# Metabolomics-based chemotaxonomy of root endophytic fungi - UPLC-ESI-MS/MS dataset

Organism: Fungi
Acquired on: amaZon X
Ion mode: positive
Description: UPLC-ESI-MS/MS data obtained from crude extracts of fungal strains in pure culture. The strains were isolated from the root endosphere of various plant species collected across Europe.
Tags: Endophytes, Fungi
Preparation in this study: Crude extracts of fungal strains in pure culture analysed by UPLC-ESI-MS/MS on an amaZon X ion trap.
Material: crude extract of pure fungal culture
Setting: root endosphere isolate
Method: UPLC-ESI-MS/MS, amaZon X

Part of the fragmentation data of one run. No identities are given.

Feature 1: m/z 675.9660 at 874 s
647.084:391 630.471:346 619.128:423 601.053:370 594.148:329 593.180:999 565.361:364 495.054:779 489.117:619 478.709:757 388.992:861 320.210:541 278.991:389 212.959:727

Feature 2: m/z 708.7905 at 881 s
664.345:382 663.408:999 608.323:128 607.317:310 547.412:21 546.417:75 530.463:45 529.446:37 528.420:157 511.412:96 510.417:240 482.414:27 276.176:53 259.123:21

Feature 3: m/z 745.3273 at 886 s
675.164:27 666.262:22 665.378:99 664.331:612 663.878:28 663.392:999 608.275:71 607.282:120 551.089:20

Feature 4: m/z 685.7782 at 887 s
683.397:766 667.320:442 665.522:999 647.553:605 640.224:890 639.397:925 598.209:439 462.928:498 449.116:921 439.053:527 426.115:409 422.246:451 356.210:843 318.116:468

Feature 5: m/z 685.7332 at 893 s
666.481:269 653.370:358 653.031:370 651.303:259 641.460:264 603.590:263 602.994:257 551.255:685 450.134:999 430.022:393 429.053:317 428.160:314 348.178:390 260.928:314

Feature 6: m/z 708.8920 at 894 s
665.381:90 664.364:390 663.399:999 609.278:37 608.316:161 607.293:234 552.223:26 551.206:28 510.367:24

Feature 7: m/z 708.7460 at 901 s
665.415:61 664.334:431 663.347:999 609.366:25 608.329:168 607.304:263 551.225:35

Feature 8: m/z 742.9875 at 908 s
665.343:94 665.056:25 664.462:69 664.310:419 663.376:999 608.286:118 607.270:131 580.991:20

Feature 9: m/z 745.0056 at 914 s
743.410:35 725.408:63 700.161:50 667.339:98 665.386:191 664.397:999 663.371:811 645.397:35 608.248:95 607.252:80 586.337:63 464.256:35 331.045:42 301.053:41

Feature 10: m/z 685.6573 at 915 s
668.320:440 667.227:187 666.481:271 641.272:216 638.680:193 606.241:216 604.213:226 597.493:190 496.303:208 450.079:999 434.207:244 423.081:136 354.894:145 259.022:166

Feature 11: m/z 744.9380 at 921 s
743.286:225 728.390:287 689.306:222 664.413:999 664.184:612 661.060:458 654.303:241 608.440:263 608.267:270 607.339:543 528.678:289 487.090:448 334.897:208 276.959:223

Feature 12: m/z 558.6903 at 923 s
542.420:119 541.346:365 540.942:74 540.337:999 306.018:181 303.084:39 287.978:83 261.006:97 260.067:47 258.053:47 242.084:36 233.996:58 218.098:241 189.206:60
